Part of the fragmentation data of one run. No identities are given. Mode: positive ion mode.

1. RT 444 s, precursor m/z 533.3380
- 89.0585 -- 5
- 101.0917 -- 2
- 105.0933 -- 3
- 125.1259 -- 2
- 131.0692 -- 2
- 133.0828 -- 2
- 160.1036 -- 2
- 161.1140 -- 2
- 162.1167 -- 2
- 178.1311 -- 2
- 185.1841 -- 4
- 191.1261 -- 2
- 212.2078 -- 2
- 219.0462 -- 2
- 229.0987 -- 3
- 235.1727 -- 3
- 243.1901 -- 2
- 277.2165 -- 2
- 277.7173 -- 3
- 333.1808 -- 2
- 351.3750 -- 2
- 353.2367 -- 2
- 364.3083 -- 2
- 426.7979 -- 2
- 446.2820 -- 2
- 449.8972 -- 2
- 457.3595 -- 2
- 461.2682 -- 2
- 474.3187 -- 2
- 521.8712 -- 2
- 530.3670 -- 2
- 530.8790 -- 2
- 531.2539 -- 2
- 531.3229 -- 6
- 531.3768 -- 3
- 533.3447 -- 100

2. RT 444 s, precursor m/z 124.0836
- 115.9622 -- 11
- 124.0846 -- 100

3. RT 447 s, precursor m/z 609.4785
- 79.0486 -- 2
- 99.0839 -- 2
- 103.0758 -- 3
- 109.1218 -- 2
- 125.1282 -- 2
- 129.1260 -- 3
- 133.0831 -- 2
- 145.1204 -- 2
- 147.0988 -- 2
- 149.1427 -- 2
- 151.1446 -- 2
- 177.1449 -- 3
- 195.1326 -- 2
- 203.1787 -- 4
- 228.1196 -- 3
- 230.9918 -- 3
- 235.1867 -- 3
- 242.8538 -- 3
- 250.0837 -- 3
- 253.2000 -- 3
- 255.2299 -- 2
- 259.2395 -- 100
- 260.2432 -- 15
- 261.2498 -- 4
- 279.0681 -- 2
- 287.2336 -- 3
- 305.2477 -- 29
- 306.2503 -- 2
- 307.2539 -- 3
- 313.1917 -- 2
- 349.1343 -- 2
- 427.3179 -- 2
- 605.9069 -- 8
- 606.4093 -- 5
- 606.9089 -- 11
- 607.4095 -- 4

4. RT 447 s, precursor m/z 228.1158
- 90.9756 -- 10
- 186.9526 -- 9
- 228.1181 -- 100

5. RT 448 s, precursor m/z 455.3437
- 93.0691 -- 11
- 119.0884 -- 11
- 121.0983 -- 11
- 137.1349 -- 12
- 161.1328 -- 13
- 163.1505 -- 13
- 164.1500 -- 14
- 175.1468 -- 22
- 177.1583 -- 16
- 187.1680 -- 10
- 189.1635 -- 10
- 190.1682 -- 10
- 191.1798 -- 14
- 201.1630 -- 28
- 202.1663 -- 12
- 203.1764 -- 65
- 205.1568 -- 20
- 206.1683 -- 12
- 213.1600 -- 12
- 215.1827 -- 10
- 221.1929 -- 17
- 228.0971 -- 11
- 236.1703 -- 10
- 247.1621 -- 34
- 262.1815 -- 10
- 313.2622 -- 11
- 331.2497 -- 10
- 353.2540 -- 15
- 381.2870 -- 12
- 391.3354 -- 20
- 392.3362 -- 14
- 409.3500 -- 66
- 420.3343 -- 10
- 437.3413 -- 100
- 438.3508 -- 21
- 452.7951 -- 13

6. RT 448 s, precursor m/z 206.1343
- 76.0749 -- 17
- 148.0834 -- 18
- 188.1285 -- 14
- 206.1371 -- 100

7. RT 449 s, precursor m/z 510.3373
- 87.0780 -- 3
- 127.1479 -- 5
- 137.0853 -- 6
- 147.0958 -- 8
- 162.1271 -- 5
- 171.1782 -- 6
- 185.1887 -- 10
- 185.2170 -- 7
- 205.1394 -- 8
- 228.1177 -- 8
- 230.2150 -- 6
- 268.7904 -- 6
- 279.7057 -- 5
- 287.2566 -- 4
- 289.0619 -- 3
- 323.1780 -- 3
- 335.1224 -- 4
- 345.3078 -- 5
- 374.2614 -- 4
- 407.2245 -- 5
- 413.8060 -- 4
- 419.2531 -- 4
- 427.3244 -- 4
- 427.3526 -- 3
- 483.3155 -- 3
- 494.4180 -- 4
- 499.3433 -- 6
- 507.3545 -- 5
- 507.8604 -- 7
- 508.3732 -- 6
- 510.3449 -- 100

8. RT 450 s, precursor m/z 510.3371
- 147.0964 -- 4
- 148.0998 -- 14
- 161.1150 -- 8
- 185.1897 -- 6
- 187.1357 -- 9
- 188.1156 -- 9
- 199.0952 -- 6
- 199.1781 -- 5
- 208.0991 -- 6
- 239.2322 -- 5
- 243.2302 -- 11
- 249.1559 -- 7
- 253.2646 -- 5
- 261.0947 -- 8
- 279.1987 -- 5
- 279.6976 -- 6
- 329.1859 -- 4
- 355.0064 -- 5
- 360.0086 -- 4
- 383.3300 -- 7
- 407.2418 -- 6
- 418.7146 -- 6
- 427.3367 -- 11
- 429.1848 -- 5
- 472.2305 -- 5
- 487.2738 -- 6
- 505.2952 -- 6
- 508.2718 -- 5
- 508.6545 -- 13
- 510.3409 -- 100

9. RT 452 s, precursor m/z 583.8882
- 89.0574 -- 8
- 103.0770 -- 5
- 111.1106 -- 10
- 117.0883 -- 6
- 131.1011 -- 10
- 133.0845 -- 8
- 173.1134 -- 5
- 177.1309 -- 7
- 193.0359 -- 5
- 216.2035 -- 5
- 227.2348 -- 5
- 253.1617 -- 5
- 273.2542 -- 5
- 283.0497 -- 6
- 293.2298 -- 6
- 304.1819 -- 6
- 317.2333 -- 8
- 330.2336 -- 7
- 374.2540 -- 5
- 383.3108 -- 5
- 395.2522 -- 7
- 407.2809 -- 5
- 428.2159 -- 5
- 449.2625 -- 7
- 469.2712 -- 6
- 524.9795 -- 6
- 531.3216 -- 5
- 551.3333 -- 5
- 563.5077 -- 6
- 572.9598 -- 5
- 580.3823 -- 9
- 580.9133 -- 16
- 581.3817 -- 6
- 581.4205 -- 8
- 582.2966 -- 5
- 583.8947 -- 100

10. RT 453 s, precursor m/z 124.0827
- 123.0878 -- 11
- 124.0356 -- 9
- 124.0845 -- 100

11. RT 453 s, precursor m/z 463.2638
- 104.0900 -- 18
- 134.0831 -- 15
- 146.1196 -- 6
- 147.0983 -- 9
- 191.1341 -- 16
- 199.8801 -- 14
- 223.0611 -- 14
- 251.0398 -- 12
- 269.1867 -- 10
- 292.8104 -- 12
- 299.0607 -- 10
- 310.7237 -- 19
- 328.7756 -- 10
- 383.3102 -- 100
- 383.3779 -- 10
- 384.2684 -- 7
- 384.3179 -- 48
- 385.3283 -- 9
- 397.2959 -- 5
- 404.2679 -- 9
- 417.4107 -- 13
- 421.2644 -- 11
- 423.2600 -- 13
- 425.3020 -- 6
- 427.2965 -- 9
- 461.0667 -- 12

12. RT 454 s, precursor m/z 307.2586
- 80.9396 -- 13
- 81.0670 -- 27
- 105.0705 -- 11
- 138.1265 -- 11
- 157.1154 -- 13
- 165.1609 -- 11
- 178.1649 -- 14
- 188.8934 -- 12
- 197.1509 -- 8
- 258.8568 -- 12
- 259.2327 -- 9
- 261.2544 -- 25
- 276.8744 -- 14
- 289.2545 -- 9
- 290.8858 -- 28
- 305.2417 -- 19
- 307.2589 -- 100

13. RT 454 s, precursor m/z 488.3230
- 89.0589 -- 14
- 102.0763 -- 10
- 133.0845 -- 10
- 145.0834 -- 10
- 163.1163 -- 14
- 167.0582 -- 17
- 189.1115 -- 11
- 194.9937 -- 20
- 208.0319 -- 9
- 213.2160 -- 10
- 227.1037 -- 16
- 248.0269 -- 9
- 249.1662 -- 8
- 254.0756 -- 11
- 263.1815 -- 13
- 322.1249 -- 12
- 381.2318 -- 10
- 404.1695 -- 9
- 405.1909 -- 12
- 406.2055 -- 11
- 414.1376 -- 14
- 421.1953 -- 12
- 424.1879 -- 13
- 429.2786 -- 13
- 431.3254 -- 19
- 467.2400 -- 8
- 467.8236 -- 13
- 485.2462 -- 10
- 485.3398 -- 45
- 486.1071 -- 8
- 486.2528 -- 21
- 486.3410 -- 32
- 488.3270 -- 100

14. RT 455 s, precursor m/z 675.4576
- 87.0761 -- 4
- 147.0986 -- 2
- 176.0914 -- 2
- 203.1552 -- 3
- 225.1295 -- 4
- 230.2148 -- 3
- 256.0746 -- 3
- 265.8277 -- 3
- 287.1967 -- 3
- 288.1480 -- 3
- 336.2612 -- 3
- 347.7199 -- 3
- 355.1858 -- 3
- 369.2593 -- 2
- 392.2349 -- 3
- 419.2225 -- 2
- 428.2133 -- 3
- 463.2825 -- 2
- 465.3116 -- 3
- 469.2548 -- 3
- 520.3220 -- 2
- 521.0951 -- 3
- 540.8246 -- 3
- 577.3521 -- 2
- 608.3475 -- 3
- 608.9453 -- 3
- 615.4824 -- 3
- 616.8759 -- 2
- 653.3836 -- 3
- 664.2945 -- 2
- 668.4391 -- 2
- 672.4174 -- 5
- 672.9265 -- 6
- 673.4232 -- 4
- 673.5389 -- 2
- 675.4648 -- 100

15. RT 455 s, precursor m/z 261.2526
- 81.0678 -- 16
- 95.0853 -- 13
- 109.0997 -- 16
- 111.1123 -- 21
- 121.1007 -- 13
- 124.1198 -- 8
- 135.1161 -- 11
- 137.1322 -- 25
- 151.1437 -- 19
- 165.1895 -- 7
- 177.1560 -- 13
- 178.1599 -- 6
- 179.1806 -- 17
- 180.1781 -- 8
- 189.1610 -- 20
- 191.1741 -- 18
- 199.0327 -- 13
- 205.1915 -- 41
- 236.8918 -- 5
- 261.2558 -- 100

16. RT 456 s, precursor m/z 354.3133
- 95.0143 -- 9
- 99.0587 -- 4
- 101.0351 -- 4
- 111.0602 -- 3
- 111.1168 -- 4
- 113.0756 -- 7
- 115.0521 -- 3
- 118.0268 -- 4
- 118.0706 -- 3
- 121.0660 -- 4
- 127.0890 -- 3
- 128.0879 -- 5
- 131.0879 -- 7
- 135.1111 -- 3
- 141.1076 -- 5
- 147.0802 -- 3
- 149.0742 -- 3
- 183.1558 -- 3
- 205.1600 -- 5
- 251.2663 -- 3
- 267.2475 -- 2
- 289.2516 -- 4
- 292.0016 -- 5
- 295.2847 -- 5
- 310.3016 -- 3
- 313.2908 -- 25
- 314.2714 -- 3
- 314.2889 -- 3
- 321.6619 -- 4
- 329.3268 -- 4
- 331.2988 -- 100
- 332.3007 -- 20
- 335.3255 -- 4
- 337.2780 -- 3
- 349.3350 -- 4
- 354.3171 -- 97

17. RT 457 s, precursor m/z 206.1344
- 103.0691 -- 84
- 135.1148 -- 100
- 170.1144 -- 53
- 180.0722 -- 85
- 188.1376 -- 77

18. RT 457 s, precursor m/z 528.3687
- 89.0566 -- 92
- 100.0111 -- 70
- 117.0903 -- 70
- 127.1565 -- 48
- 129.0869 -- 49
- 195.1560 -- 70
- 228.1699 -- 76
- 233.1762 -- 53
- 243.2155 -- 48
- 247.1698 -- 58
- 250.1787 -- 65
- 251.1907 -- 46
- 273.2477 -- 55
- 291.2601 -- 67
- 307.2063 -- 47
- 323.7295 -- 58
- 330.7426 -- 65
- 353.2594 -- 49
- 359.2671 -- 72
- 381.2723 -- 61
- 395.1295 -- 53
- 409.2695 -- 80
- 413.2260 -- 61
- 440.9619 -- 81
- 443.3061 -- 48
- 449.3093 -- 64
- 462.1255 -- 52
- 468.2413 -- 60
- 475.3027 -- 54
- 480.7538 -- 49
- 507.4049 -- 51
- 525.3536 -- 86
- 525.8527 -- 100
- 526.3582 -- 63

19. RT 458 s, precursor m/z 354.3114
- 95.0847 -- 4
- 99.0599 -- 6
- 101.0423 -- 7
- 131.0792 -- 5
- 145.0802 -- 9
- 169.1391 -- 8
- 181.0501 -- 6
- 188.1356 -- 9
- 198.9877 -- 2
- 228.1189 -- 11
- 249.0603 -- 7
- 251.1730 -- 5
- 264.9846 -- 8
- 268.1728 -- 6
- 277.1450 -- 9
- 294.8586 -- 6
- 295.1855 -- 5
- 295.2780 -- 13
- 296.2878 -- 5
- 296.9480 -- 5
- 313.2947 -- 28
- 314.2863 -- 12
- 322.2625 -- 8
- 331.2982 -- 100
- 331.3385 -- 8
- 331.8283 -- 2
- 332.0544 -- 4
- 332.1819 -- 7
- 332.3083 -- 29
- 333.2977 -- 8
- 334.3138 -- 8

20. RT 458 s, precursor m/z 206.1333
- 160.0831 -- 100
- 170.1097 -- 45
- 189.1989 -- 25

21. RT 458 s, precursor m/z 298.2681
- 81.0727 -- 4
- 85.0983 -- 5
- 87.0380 -- 4
- 97.0926 -- 2
- 109.0968 -- 5
- 111.1184 -- 3
- 135.1222 -- 4
- 137.1245 -- 5
- 139.1080 -- 4
- 145.1236 -- 3
- 146.1208 -- 4
- 151.1408 -- 3
- 156.1832 -- 5
- 160.1422 -- 4
- 181.1583 -- 3
- 187.0944 -- 3
- 215.8739 -- 3
- 219.0491 -- 2
- 223.1940 -- 4
- 224.1038 -- 3
- 239.2360 -- 38
- 240.2355 -- 13
- 240.8800 -- 4
- 242.1905 -- 4
- 254.2870 -- 5
- 255.8997 -- 3
- 257.2115 -- 2
- 257.2436 -- 100
- 258.2536 -- 17
- 259.1126 -- 4
- 275.2558 -- 12
- 279.2246 -- 3
- 282.1031 -- 2
- 298.2724 -- 19

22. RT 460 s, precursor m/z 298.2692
- 95.0838 -- 20
- 170.9415 -- 3
- 175.0950 -- 13
- 187.1051 -- 24
- 215.8857 -- 11
- 239.2356 -- 100
- 240.0665 -- 16
- 240.2429 -- 25
- 247.0629 -- 18
- 257.2463 -- 89
- 260.1192 -- 3
- 275.2760 -- 11

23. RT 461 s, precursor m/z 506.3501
- 103.0728 -- 19
- 129.1226 -- 16
- 162.9966 -- 12
- 165.1108 -- 23
- 169.0387 -- 22
- 169.0854 -- 12
- 171.1716 -- 29
- 175.0916 -- 12
- 177.1142 -- 22
- 205.1465 -- 20
- 215.1154 -- 14
- 227.1919 -- 20
- 229.2133 -- 17
- 230.2099 -- 19
- 264.1890 -- 17
- 269.2463 -- 20
- 324.9984 -- 14
- 350.2958 -- 14
- 354.2163 -- 13
- 359.2550 -- 15
- 387.2400 -- 13
- 389.3234 -- 15
- 408.7461 -- 15
- 427.3318 -- 100
- 431.2238 -- 11
- 446.2669 -- 13
- 465.3345 -- 13
- 469.1795 -- 14
- 475.2812 -- 13
- 477.2927 -- 21
- 503.3337 -- 46
- 504.3576 -- 18

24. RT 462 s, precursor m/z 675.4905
- 89.0569 -- 6
- 103.0722 -- 6
- 125.0559 -- 4
- 133.0849 -- 7
- 161.1147 -- 4
- 169.0752 -- 4
- 175.1194 -- 5
- 177.1089 -- 4
- 191.1361 -- 7
- 215.1942 -- 4
- 229.1361 -- 5
- 249.1262 -- 4
- 250.1609 -- 4
- 259.2259 -- 4
- 272.1933 -- 5
- 294.2014 -- 4
- 301.2171 -- 11
- 308.2199 -- 4
- 308.2602 -- 4
- 342.2062 -- 5
- 373.2009 -- 4
- 375.2283 -- 4
- 435.2758 -- 5
- 471.1720 -- 4
- 499.3457 -- 5
- 499.4018 -- 4
- 542.6955 -- 7
- 544.3109 -- 4
- 547.3838 -- 4
- 551.4134 -- 4
- 559.1505 -- 7
- 581.3578 -- 6
- 623.2751 -- 3
- 660.6970 -- 4
- 667.4166 -- 4
- 675.4965 -- 100

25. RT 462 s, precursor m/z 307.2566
- 95.0832 -- 4
- 123.1107 -- 6
- 125.0917 -- 3
- 131.0792 -- 2
- 136.1150 -- 3
- 147.1186 -- 2
- 151.1456 -- 3
- 155.0856 -- 2
- 158.1202 -- 2
- 161.1323 -- 3
- 165.1588 -- 1
- 177.0820 -- 2
- 177.1620 -- 2
- 178.1651 -- 3
- 180.1083 -- 2
- 191.0650 -- 2
- 193.1954 -- 2
- 201.1598 -- 1
- 203.1734 -- 1
- 205.1573 -- 2
- 215.1791 -- 3
- 259.2430 -- 1
- 260.9707 -- 1
- 261.2597 -- 5
- 262.1161 -- 2
- 262.2634 -- 5
- 265.0687 -- 2
- 271.2355 -- 2
- 289.2513 -- 3
- 290.8832 -- 3
- 305.1956 -- 1
- 305.3535 -- 1
- 307.2600 -- 100

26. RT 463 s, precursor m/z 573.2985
- 133.0824 -- 5
- 227.1283 -- 5
- 235.1395 -- 8
- 236.1480 -- 6
- 247.1779 -- 3
- 255.0370 -- 6
- 289.1580 -- 4
- 295.8772 -- 4
- 321.9421 -- 5
- 335.1211 -- 3
- 404.9935 -- 3
- 463.1240 -- 7
- 469.9597 -- 3
- 470.3355 -- 4
- 491.4124 -- 4
- 493.4136 -- 18
- 495.4221 -- 3
- 519.3058 -- 3
- 524.1905 -- 4
- 570.5228 -- 4
- 571.2346 -- 4
- 571.4171 -- 7
- 573.3005 -- 100

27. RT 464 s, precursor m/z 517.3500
- 103.0750 -- 20
- 125.1241 -- 5
- 127.1466 -- 6
- 147.1019 -- 12
- 161.1127 -- 5
- 170.0901 -- 8
- 177.1130 -- 7
- 179.1156 -- 6
- 185.1901 -- 5
- 205.1372 -- 5
- 239.0006 -- 6
- 242.8556 -- 7
- 268.2990 -- 4
- 288.2517 -- 7
- 293.1948 -- 5
- 295.2112 -- 6
- 343.2038 -- 6
- 361.2296 -- 6
- 377.1013 -- 4
- 395.2354 -- 9
- 439.1181 -- 6
- 457.2978 -- 6
- 498.7975 -- 6
- 507.3119 -- 7
- 507.3619 -- 5
- 513.9952 -- 6
- 514.3406 -- 8
- 514.5458 -- 7
- 515.3871 -- 9
- 517.3511 -- 100

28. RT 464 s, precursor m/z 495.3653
- 89.0573 -- 56
- 101.0601 -- 35
- 147.1006 -- 100
- 159.0980 -- 52
- 161.1131 -- 47
- 171.1655 -- 69
- 173.1346 -- 32
- 177.1114 -- 49
- 185.1895 -- 51
- 191.1215 -- 59
- 219.1552 -- 78
- 223.1539 -- 43
- 227.0172 -- 33
- 230.2159 -- 40
- 249.1600 -- 40
- 254.1384 -- 49
- 261.1657 -- 34
- 263.1795 -- 64
- 277.2190 -- 46
- 280.8382 -- 59
- 283.1727 -- 35
- 293.1921 -- 38
- 297.9635 -- 35
- 319.2601 -- 32
- 390.8314 -- 40
- 413.3089 -- 62
- 430.8930 -- 58
- 450.3862 -- 34
- 471.7974 -- 32
- 493.3289 -- 43
- 493.5380 -- 32

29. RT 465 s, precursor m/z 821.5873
- 118.0898 -- 2
- 161.1157 -- 2
- 215.1936 -- 2
- 286.1267 -- 1
- 291.2303 -- 2
- 389.4644 -- 1
- 390.2541 -- 1
- 469.3688 -- 1
- 477.3050 -- 1
- 536.1377 -- 1
- 539.0941 -- 2
- 571.6400 -- 1
- 573.2935 -- 2
- 574.3915 -- 1
- 578.7052 -- 2
- 579.1544 -- 1
- 607.3615 -- 1
- 612.4167 -- 1
- 617.3162 -- 1
- 637.4000 -- 1
- 665.4082 -- 1
- 688.4510 -- 1
- 697.4370 -- 1
- 718.4615 -- 2
- 720.5362 -- 1
- 757.4547 -- 1
- 761.4781 -- 2
- 799.8802 -- 2
- 805.5635 -- 1
- 817.6385 -- 2
- 818.6179 -- 3
- 819.5001 -- 1
- 819.5601 -- 2
- 819.6600 -- 1
- 819.8831 -- 2
- 821.5952 -- 100

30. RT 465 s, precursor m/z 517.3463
- 82.9468 -- 11
- 85.0644 -- 12
- 118.0892 -- 15
- 176.1318 -- 10
- 177.1065 -- 9
- 185.1877 -- 8
- 227.1295 -- 15
- 228.1427 -- 10
- 243.2199 -- 5
- 244.8412 -- 9
- 252.9274 -- 14
- 287.2647 -- 8
- 298.9215 -- 11
- 309.1949 -- 9
- 359.0323 -- 8
- 376.3382 -- 8
- 381.2829 -- 8
- 385.9631 -- 5
- 401.2445 -- 9
- 437.2592 -- 9
- 437.2948 -- 6
- 461.0870 -- 9
- 471.3004 -- 6
- 475.2535 -- 9
- 483.9338 -- 12
- 514.5007 -- 6
- 514.5389 -- 10
- 515.2158 -- 6
- 515.3939 -- 37
- 517.3485 -- 100

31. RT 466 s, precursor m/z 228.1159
- 111.1141 -- 100
- 118.0836 -- 63
- 182.9634 -- 95
- 197.9304 -- 68

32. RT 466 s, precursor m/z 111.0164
- 88.0010 -- 40
- 90.5053 -- 35
- 91.5034 -- 41
- 99.5076 -- 100
- 100.5115 -- 27
- 108.5151 -- 80

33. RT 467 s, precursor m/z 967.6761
- 101.0713 -- 89
- 161.1190 -- 82
- 309.0743 -- 45
- 351.0482 -- 36
- 353.2733 -- 33
- 371.2505 -- 52
- 483.3594 -- 29
- 488.3549 -- 47
- 517.3405 -- 77
- 590.9022 -- 69
- 606.3881 -- 100
- 617.3276 -- 74
- 638.0477 -- 28
- 641.4185 -- 74
- 662.3550 -- 32
- 667.4636 -- 36
- 705.4559 -- 33
- 728.2830 -- 34
- 737.5070 -- 87
- 749.4140 -- 66
- 783.4953 -- 37
- 799.9437 -- 35
- 800.1557 -- 36
- 815.9001 -- 39
- 877.8909 -- 39
- 881.6018 -- 40
- 894.7734 -- 52
- 896.5709 -- 45
- 910.6817 -- 39
- 922.3707 -- 42
- 947.6165 -- 31
- 952.0787 -- 40
- 952.6007 -- 48
- 963.7485 -- 54
- 964.1525 -- 52
- 964.7162 -- 62

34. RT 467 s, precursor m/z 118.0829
- 117.9570 -- 10
- 118.0839 -- 100
- 118.2839 -- 2
- 118.4862 -- 3

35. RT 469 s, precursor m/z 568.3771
- 101.0961 -- 6
- 103.0750 -- 7
- 117.0889 -- 4
- 129.0958 -- 4
- 133.0885 -- 11
- 143.1043 -- 5
- 144.1035 -- 4
- 157.1257 -- 3
- 161.1122 -- 4
- 162.9044 -- 5
- 184.8878 -- 5
- 185.1961 -- 5
- 187.1395 -- 5
- 227.1962 -- 4
- 228.1690 -- 6
- 229.2186 -- 6
- 230.2092 -- 3
- 247.1335 -- 4
- 250.1826 -- 4
- 255.2642 -- 4
- 257.1866 -- 5
- 263.1847 -- 4
- 281.1875 -- 6
- 287.2515 -- 4
- 298.2433 -- 5
- 323.2250 -- 5
- 330.7438 -- 4
- 337.2192 -- 4
- 343.3263 -- 5
- 380.2653 -- 4
- 412.2952 -- 5
- 481.3258 -- 4
- 557.3974 -- 5
- 565.6533 -- 5
- 566.6210 -- 10
- 568.3837 -- 100

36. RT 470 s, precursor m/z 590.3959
- 131.0666 -- 10
- 158.1141 -- 11
- 161.1094 -- 14
- 177.1110 -- 9
- 185.1861 -- 10
- 202.0441 -- 11
- 207.1527 -- 8
- 221.1179 -- 10
- 230.1531 -- 8
- 239.1616 -- 9
- 263.1844 -- 11
- 273.2763 -- 10
- 289.1937 -- 12
- 291.1819 -- 10
- 301.2140 -- 15
- 315.1215 -- 8
- 404.2310 -- 13
- 445.2734 -- 10
- 470.7722 -- 9
- 474.2953 -- 8
- 477.2937 -- 8
- 494.4059 -- 8
- 500.3798 -- 11
- 511.4610 -- 10
- 513.3599 -- 7
- 541.3560 -- 10
- 548.1413 -- 12
- 551.3079 -- 8
- 579.4076 -- 12
- 581.3429 -- 11
- 586.3703 -- 12
- 587.9215 -- 12
- 588.1144 -- 12
- 588.4223 -- 8
- 590.3983 -- 100

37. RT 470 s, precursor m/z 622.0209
- 117.0869 -- 9
- 145.1072 -- 13
- 147.0966 -- 15
- 205.1077 -- 10
- 230.9232 -- 15
- 234.1830 -- 9
- 247.9353 -- 15
- 249.1684 -- 9
- 249.1852 -- 10
- 254.8234 -- 10
- 261.1746 -- 12
- 263.1859 -- 10
- 270.2087 -- 16
- 291.2244 -- 11
- 301.2500 -- 16
- 304.1907 -- 9
- 317.2765 -- 9
- 351.9555 -- 10
- 368.2544 -- 10
- 414.0992 -- 12
- 470.3248 -- 13
- 491.8120 -- 19
- 523.1894 -- 10
- 538.4643 -- 12
- 540.0157 -- 13
- 567.3814 -- 11
- 578.7258 -- 11
- 580.0112 -- 11
- 586.7268 -- 10
- 591.4271 -- 14
- 604.1778 -- 10
- 618.4625 -- 15
- 618.8853 -- 10
- 619.4265 -- 100
- 620.4204 -- 15
- 622.0287 -- 65

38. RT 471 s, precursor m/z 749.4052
- 87.0108 -- 4
- 117.0864 -- 6
- 129.0886 -- 6
- 133.0839 -- 8
- 145.1217 -- 6
- 149.1324 -- 7
- 175.1307 -- 5
- 185.1843 -- 8
- 208.8879 -- 8
- 227.1976 -- 5
- 244.8418 -- 5
- 258.0491 -- 6
- 287.2486 -- 5
- 299.1375 -- 6
- 300.9887 -- 6
- 321.2751 -- 5
- 374.7524 -- 5
- 375.2524 -- 8
- 376.2828 -- 9
- 435.2544 -- 5
- 527.3517 -- 7
- 541.3908 -- 4
- 603.4369 -- 5
- 629.4567 -- 14
- 630.4550 -- 7
- 630.4851 -- 5
- 648.4859 -- 5
- 650.4936 -- 4
- 663.3530 -- 5
- 669.5039 -- 8
- 670.5222 -- 7
- 696.9761 -- 5
- 705.0029 -- 4
- 705.3616 -- 5
- 747.5190 -- 16
- 749.4059 -- 100

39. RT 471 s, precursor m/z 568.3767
- 101.0579 -- 5
- 125.1295 -- 6
- 131.1037 -- 5
- 145.0846 -- 4
- 145.1190 -- 5
- 169.0585 -- 5
- 173.1197 -- 5
- 175.1438 -- 6
- 177.1247 -- 4
- 185.1837 -- 12
- 207.1651 -- 6
- 233.1728 -- 5
- 243.2209 -- 6
- 245.1959 -- 4
- 246.1984 -- 5
- 249.1685 -- 6
- 256.9006 -- 4
- 286.0864 -- 6
- 299.2980 -- 5
- 338.7372 -- 6
- 359.7642 -- 8
- 366.2730 -- 4
- 418.7639 -- 8
- 503.7161 -- 4
- 507.3145 -- 4
- 542.1544 -- 6
- 552.4926 -- 7
- 564.6452 -- 6
- 565.6370 -- 5
- 565.6773 -- 6
- 566.6256 -- 14
- 566.6920 -- 7
- 568.3842 -- 100

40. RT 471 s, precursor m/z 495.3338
- 89.0558 -- 15
- 145.1040 -- 18
- 155.0106 -- 4
- 191.1107 -- 13
- 244.9241 -- 11
- 249.1610 -- 11
- 270.3383 -- 6
- 273.1640 -- 4
- 280.8881 -- 5
- 281.1602 -- 12
- 286.9846 -- 15
- 324.8413 -- 16
- 329.1659 -- 16
- 335.2641 -- 12
- 343.9851 -- 16
- 345.1762 -- 16
- 357.2248 -- 14
- 377.1416 -- 11
- 384.8206 -- 15
- 404.7486 -- 11
- 407.3275 -- 9
- 417.2433 -- 16
- 432.9436 -- 17
- 448.9490 -- 10
- 458.6537 -- 10
- 461.3841 -- 18
- 489.7939 -- 7
- 492.2670 -- 2
- 492.5442 -- 12
- 495.3375 -- 100

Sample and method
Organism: Homo sapiens
Mass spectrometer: maXis
Preparation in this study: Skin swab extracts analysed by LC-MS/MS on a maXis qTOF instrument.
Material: skin swab extract
Data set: skin swabs
